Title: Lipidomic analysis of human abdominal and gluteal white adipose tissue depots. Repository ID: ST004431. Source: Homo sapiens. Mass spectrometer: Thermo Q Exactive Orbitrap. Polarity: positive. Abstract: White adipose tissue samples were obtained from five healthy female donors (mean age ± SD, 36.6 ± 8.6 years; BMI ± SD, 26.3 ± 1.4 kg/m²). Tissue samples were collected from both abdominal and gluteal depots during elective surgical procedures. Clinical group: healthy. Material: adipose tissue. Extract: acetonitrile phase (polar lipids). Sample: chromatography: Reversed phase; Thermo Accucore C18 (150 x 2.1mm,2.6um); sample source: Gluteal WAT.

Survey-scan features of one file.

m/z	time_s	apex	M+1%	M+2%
537.1675	1792	7.0e4	-	-
532.9003	1792	5.9e4	-	-
344.8664	1795	1.7e5	-	-
604.7912	1795	1.1e5	-	-
253.1804	1795	1.1e5	-	-
742.7631	1795	1.0e5	-	-
675.4163	1797	6.1e4	-	-
446.3481	1797	5.4e4	-	-
314.2778	1800	8.6e4	-	-
330.2643	1800	6.7e4	-	-
531.4092	1800	6.3e4	-	-
267.2323	1800	6.0e4	-	-
390.3223	1800	5.4e4	-	-
475.3107	1803	8.7e4	-	-
263.1647	1803	6.8e4	-	-
296.2307	1803	5.3e4	-	-
344.2994	1805	5.7e4	-	-
268.2124	1808	1.2e5	-	-
279.1806	1808	9.1e4	-	-
464.9125	1808	8.3e4	-	-
701.7946	1808	6.0e4	-	-
504.3212	1808	5.5e4	-	-
674.7756	1811	1.1e5	-	-
358.2012	1811	6.4e4	-	-
696.5793	1811	6.4e4	-	-
412.8541	1813	3.4e5	-	-
646.3812	1813	3.2e5	-	-
415.2735	1813	3.1e5	-	-
342.8694	1813	2.4e5	-	-
350.3271	1813	1.5e5	-	-
257.1000	1813	8.8e4	-	-
619.3533	1813	8.3e4	-	-
475.4158	1813	6.1e4	-	-
408.9174	1813	6.0e4	-	-
908.7921	1813	5.8e4	-	-
269.2481	1816	1.1e5	-	-
601.4724	1816	7.6e4	-	-
874.7872	1816	6.6e4	-	-
835.7710	1816	6.3e4	-	-
414.8506	1816	5.6e4	-	-
593.5995	1816	5.4e4	-	-
631.8102	1819	1.2e5	-	-
312.2534	1819	7.6e4	-	-
363.1721	1819	6.1e4	-	-
894.8111	1819	5.9e4	-	-
505.8642	1821	2.5e5	-	-
647.3849	1821	1.2e5	-	-
255.1961	1821	7.2e4	-	-
633.8075	1821	6.7e4	-	-
269.1371	1821	6.5e4	-	-
310.2377	1821	6.1e4	-	-
357.2044	1821	5.9e4	-	-
904.7629	1821	5.9e4	-	-
711.8237	1821	5.7e4	-	-
523.4731	1821	5.6e4	-	-
265.2168	1824	1.2e5	-	-
541.4517	1824	8.1e4	-	-
905.7610	1824	6.7e4	-	-
333.3352	1827	6.8e4	-	-
325.2929	1827	5.8e4	-	-
367.2468	1827	5.4e4	-	-
907.7814	1829	6.1e4	-	-
356.3892	1829	6.1e4	-	-
437.8762	1832	3.2e5	-	-
586.5421	1832	2.3e5	-	-
600.4689	1832	2.0e5	-	-
551.5044	1832	1.4e5	-	-
767.7852	1832	8.2e4	-	-
966.7841	1832	6.4e4	-	-
263.0820	1835	9.0e4	-	-
660.2920	1835	8.4e4	-	-
478.9282	1835	7.9e4	-	-
481.2853	1835	6.3e4	-	-
408.9177	1835	6.0e4	-	-
610.5422	1835	5.5e4	-	-
627.2379	1835	5.3e4	-	-
261.1491	1837	5.8e4	-	-
835.7729	1837	5.4e4	-	-
298.2462	1840	7.1e4	-	-
362.2265	1840	6.4e4	-	-
692.9184	1840	6.4e4	-	-
402.3585	1840	5.8e4	-	-
513.4202	1843	1.1e5	-	-
493.1230	1843	6.5e4	-	-
659.5142	1843	6.0e4	-	-
390.3223	1843	5.9e4	-	-
546.9157	1845	7.3e4	-	-
832.2421	1845	6.9e4	-	-
678.9036	1845	6.2e4	-	-
553.4607	1848	1.7e5	-	-
288.9558	1848	9.8e4	-	-
381.2256	1848	9.7e4	-	-
383.3163	1848	7.2e4	-	-
351.2526	1848	6.7e4	-	-
391.3418	1848	6.5e4	-	-
371.8852	1848	6.4e4	-	-
981.7760	1848	6.0e4	-	-
313.2742	1851	4.3e5	-	-
336.1293	1851	3.4e5	-	-
586.8717	1851	6.0e4	-	-
284.9107	1853	2.1e5	-	-
364.3427	1853	1.1e5	-	-
426.2189	1853	8.1e4	-	-
740.7662	1856	9.2e4	-	-
558.5106	1856	7.1e4	-	-
325.2377	1856	6.6e4	-	-
325.2723	1856	5.1e4	-	-
447.2794	1859	2.9e5	-	-
573.8515	1859	2.4e5	-	-
330.2644	1859	7.2e4	-	-
341.0943	1859	6.6e4	-	-
289.1782	1861	8.3e4	-	-
268.1994	1864	1.1e5	-	-
252.0507	1864	1.0e5	-	-
554.4634	1864	8.7e4	-	-
475.4156	1864	7.1e4	-	-
336.2387	1864	6.4e4	-	-
329.1597	1864	6.2e4	-	-
306.2434	1864	6.0e4	-	-
837.7371	1864	6.0e4	-	-
358.2015	1864	5.8e4	-	-
614.9033	1864	5.6e4	-	-
369.8885	1867	2.0e5	-	-
808.7531	1867	6.8e4	-	-
537.3961	1867	5.8e4	-	-
364.9313	1867	5.5e4	-	-
414.8507	1867	5.3e4	-	-
894.8102	1869	6.9e4	-	-
476.9048	1869	6.0e4	-	-
867.7845	1872	1.3e5	-	-
592.5425	1872	1.1e5	-	-
601.5243	1872	7.1e4	-	-
446.3484	1872	5.7e4	-	-
644.4955	1874	1.3e5	-	-
692.9187	1874	5.8e4	-	-
313.1627	1874	5.6e4	-	-
616.8169	1877	2.2e5	-	-
265.1804	1877	1.3e5	-	-
289.2743	1877	1.2e5	-	-
303.2899	1877	6.4e4	-	-
654.8591	1877	5.8e4	-	-
585.4775	1877	5.7e4	-	-
504.3211	1877	5.3e4	-	-
313.3664	1880	1.5e5	-	-
261.1493	1880	5.7e4	-	-
413.2386	1880	5.3e4	-	-
256.2640	1882	1.6e5	-	-
260.9494	1882	7.7e4	-	-
736.8634	1882	7.0e4	-	-
601.4721	1882	6.5e4	-	-
325.2929	1882	6.3e4	-	-
310.2379	1882	6.1e4	-	-
803.5445	1882	6.0e4	-	-
295.2125	1885	7.8e4	-	-
356.2892	1885	6.4e4	-	-
409.2727	1885	6.1e4	-	-
312.2532	1888	5.7e4	-	-
410.8571	1890	4.9e5	-	-
284.9939	1890	1.6e5	-	-
665.4618	1890	7.4e4	-	-
687.2030	1890	7.4e4	-	-
829.8129	1890	6.7e4	-	-
306.2433	1890	5.7e4	-	-
251.0007	1893	2.7e5	-	-
683.6029	1893	6.6e4	-	-
352.2467	1893	6.5e4	-	-
904.7611	1893	5.4e4	-	-
527.4358	1896	1.4e5	-	-
546.9160	1896	6.6e4	-	-
436.8593	1896	6.5e4	-	-
633.8074	1896	5.7e4	-	-
363.3112	1898	9.6e4	-	-
837.7369	1898	6.8e4	-	-
1024.7426	1898	5.9e4	-	-
408.9175	1898	5.8e4	-	-
409.2576	1898	5.5e4	-	-
568.8948	1901	6.2e4	-	-
305.1731	1904	8.0e4	-	-
385.1786	1904	7.0e4	-	-
281.2118	1904	6.5e4	-	-
251.1261	1904	5.6e4	-	-
820.7404	1904	5.5e4	-	-
684.6144	1904	5.4e4	-	-
614.8199	1906	3.5e5	-	-
385.1549	1906	1.8e5	-	-
337.2165	1906	1.0e5	-	-
624.9317	1906	9.4e4	-	-
1022.7447	1906	9.0e4	-	-
335.2212	1906	8.8e4	-	-
532.9002	1906	6.9e4	-	-
688.5224	1906	6.9e4	-	-
684.4902	1906	6.2e4	-	-
356.3893	1906	6.0e4	-	-
391.3421	1906	5.7e4	-	-
409.2722	1906	5.6e4	-	-
430.2439	1909	1.8e5	-	-
692.9184	1909	7.6e4	-	-
353.2306	1909	7.5e4	-	-
261.0773	1912	1.8e5	-	-
385.2356	1912	1.5e5	-	-
522.3860	1912	9.9e4	-	-
956.7552	1912	8.0e4	-	-
263.1648	1912	7.0e4	-	-
283.1525	1912	6.9e4	-	-
546.8325	1914	3.9e5	-	-
394.3024	1914	2.5e5	-	-
552.1982	1914	9.4e4	-	-
437.3465	1914	6.5e4	-	-
425.2158	1917	3.3e5	-	-
864.7661	1917	2.6e5	65	-
684.8045	1917	2.0e5	-	-
866.7810	1917	1.9e5	-	-
659.2885	1917	1.8e5	36	-
820.7797	1917	1.2e5	-	-
891.7859	1917	9.7e4	-	-
615.4872	1917	9.0e4	-	-
453.3989	1917	8.0e4	-	-
905.7599	1917	6.7e4	-	-
357.2043	1917	6.6e4	-	-
907.7809	1917	6.4e4	-	-
473.3254	1917	5.9e4	-	-
480.8417	1920	2.6e5	-	-
455.3143	1920	1.6e5	-	-
796.7404	1920	7.7e4	-	-
516.3925	1920	7.6e4	-	-
269.1367	1920	6.5e4	-	-
282.2798	1920	6.0e4	-	-
331.0027	1922	4.1e5	-	-
548.8295	1922	2.6e5	-	-
348.9908	1922	2.4e5	-	-
251.1633	1922	8.6e4	-	-
363.1721	1922	6.5e4	-	-
832.2427	1922	6.3e4	-	-
818.7825	1925	1.9e5	-	-
337.2354	1925	1.1e5	-	-
267.1209	1925	6.1e4	-	-
627.2377	1925	5.8e4	-	-
750.7949	1928	2.5e5	-	-
888.7671	1928	1.3e5	-	-
450.8966	1928	9.7e4	-	-
586.8714	1928	6.5e4	-	-
383.3164	1928	5.7e4	-	-
601.4717	1928	5.6e4	-	-
252.9977	1930	2.0e5	-	-
777.8140	1930	1.4e5	-	-
421.8893	1930	1.1e5	-	-
570.4379	1930	9.6e4	-	-
659.5146	1930	8.2e4	-	-
876.7379	1930	8.1e4	-	-
665.4619	1930	7.4e4	-	-
614.9035	1930	6.1e4	-	-
699.5975	1930	5.4e4	-	-
886.7693	1933	1.4e5	-	-
556.9444	1933	1.1e5	-	-
293.1735	1933	9.5e4	-	-
429.8443	1933	7.3e4	-	-
838.7502	1936	1.5e5	-	-
263.2375	1936	1.0e5	-	-
308.2801	1936	1.0e5	-	-
904.7617	1936	6.8e4	-	-
371.8853	1936	6.6e4	-	-
638.3098	1936	5.5e4	-	-
422.8826	1938	5.3e5	-	-
490.8704	1938	4.0e5	-	-
267.1581	1938	1.1e5	-	-
367.2467	1938	6.4e4	-	-
309.2050	1941	2.1e5	-	-
391.1080	1941	1.9e5	-	-
658.5114	1941	1.7e5	-	-
507.8605	1941	9.6e4	-	-
711.8243	1941	6.6e4	-	-
559.5176	1941	6.5e4	-	-
633.8074	1941	6.1e4	-	-
701.7946	1941	5.4e4	-	-
413.2384	1941	5.3e4	-	-
302.1450	1944	3.8e5	-	-
558.8581	1944	3.4e5	-	-
682.8074	1944	3.0e5	-	-
349.0607	1944	2.5e5	-	-
350.9878	1944	2.1e5	-	-
311.2571	1944	1.3e5	-	-
954.7573	1944	1.2e5	-	-
469.3940	1944	1.1e5	-	-
470.3338	1944	9.9e4	-	-
810.7519	1944	7.7e4	-	-
684.6139	1944	6.9e4	-	-
556.4430	1946	2.7e5	-	-
429.2619	1946	1.8e5	-	-
709.8263	1946	1.8e5	-	-
584.4744	1946	1.7e5	-	-
752.7919	1946	1.6e5	-	-
518.8845	1946	8.8e4	-	-
643.8362	1946	8.5e4	-	-
894.8110	1946	6.9e4	-	-
908.7913	1946	6.8e4	-	-
409.2724	1946	6.6e4	-	-
683.6032	1946	6.5e4	-	-
696.5794	1946	6.5e4	-	-
354.8951	1949	3.7e5	-	-
641.8389	1949	2.2e5	-	-
878.7449	1949	1.3e5	-	-
299.1474	1949	8.6e4	-	-
981.7763	1949	8.6e4	-	-
845.8011	1952	1.2e5	-	-
913.7879	1952	1.1e5	-	-
439.1513	1952	7.3e4	-	-
263.1645	1952	6.6e4	-	-
670.5632	1952	6.4e4	-	-
436.8593	1952	6.3e4	-	-
828.8112	1954	6.2e5	20	38
259.1330	1954	5.4e5	-	-
651.8677	1954	4.7e5	-	-
379.9173	1954	4.7e5	-	-
896.7983	1954	4.4e5	-	-
332.3318	1954	3.7e5	31	-
626.8458	1954	3.3e5	-	-
311.9296	1954	2.5e5	-	-
340.3581	1954	2.1e5	-	-
488.9568	1954	1.6e5	-	-
898.7966	1954	1.5e5	-	-
479.2628	1954	1.5e5	-	-
342.3738	1954	1.4e5	-	-
281.1740	1954	1.4e5	-	-
651.3362	1954	1.3e5	-	-
258.1366	1954	1.1e5	-	-
416.3547	1954	9.4e4	-	-
623.3052	1954	9.4e4	-	-
371.3273	1954	8.7e4	-	-
319.2251	1954	8.2e4	-	-
356.3892	1954	7.9e4	-	-
515.8929	1957	5.9e5	-	-
460.9251	1957	5.9e5	-	-
583.8803	1957	5.6e5	-	-
719.8549	1957	4.9e5	-	-
299.1108	1957	4.6e5	-	-
839.3413	1957	4.3e5	-	-
365.1061	1957	4.2e5	-	-
964.7857	1957	4.2e5	-	-
771.3535	1957	4.0e5	-	-
474.9410	1957	4.0e5	-	-
833.8253	1957	3.5e5	-	-
787.8424	1957	3.5e5	-	-
365.2777	1957	3.5e5	-	-
765.8379	1957	3.5e5	-	-
542.9285	1957	3.5e5	-	-
855.8295	1957	3.3e5	-	-
731.8440	1957	3.3e5	-	-
867.8190	1957	2.8e5	-	-
384.2082	1957	2.8e5	-	-
799.8316	1957	2.8e5	-	-
610.9158	1957	2.6e5	-	-
1032.7726	1957	2.6e5	-	-
915.3198	1957	2.5e5	-	-
697.8501	1957	2.4e5	-	-
923.8163	1957	2.4e5	-	-
417.3462	1957	2.3e5	-	-
678.9033	1957	2.3e5	-	-
1100.7599	1957	2.2e5	-	-
304.1549	1957	2.2e5	-	-
881.3266	1957	2.0e5	-	-
406.9533	1957	2.0e5	-	-
814.8776	1957	1.9e5	-	-
746.8911	1957	1.8e5	-	-
1059.7921	1957	1.8e5	-	-
991.8047	1957	1.7e5	-	-
294.2409	1957	1.5e5	-	-
966.7840	1957	1.5e5	-	-
457.2768	1957	1.4e5	-	-
1168.7488	1957	1.3e5	-	-
271.1890	1957	1.1e5	-	-
362.2263	1957	1.1e5	-	-
1034.7716	1957	1.0e5	-	-
291.1951	1957	9.3e4	-	-
303.1583	1957	8.2e4	-	-
1008.8092	1960	6.1e5	-	-
650.8509	1960	5.7e5	-	-
1076.7960	1960	5.1e5	-	-
718.8386	1960	5.0e5	-	-
528.9128	1960	4.8e5	-	-
786.8262	1960	4.2e5	-	-
596.9003	1960	4.1e5	-	-
351.1000	1960	3.8e5	22	-
732.8754	1960	3.8e5	-	-
664.8875	1960	3.7e5	-	-
854.8133	1960	3.6e5	-	-
805.3471	1960	3.4e5	-	-
812.8328	1960	3.0e5	-	-
744.8458	1960	2.9e5	-	-
941.3227	1960	2.8e5	-	-
392.9375	1960	2.8e5	-	-
255.9784	1960	2.6e5	-	-
259.1521	1960	2.6e5	-	-
846.8271	1960	2.6e5	93	-
922.8016	1960	2.5e5	-	-
310.9133	1960	2.2e5	-	-
800.8625	1960	2.2e5	-	-
868.8524	1960	2.1e5	-	-
990.7889	1960	2.0e5	-	-
284.3316	1960	2.0e5	-	-
257.1366	1960	1.8e5	-	-
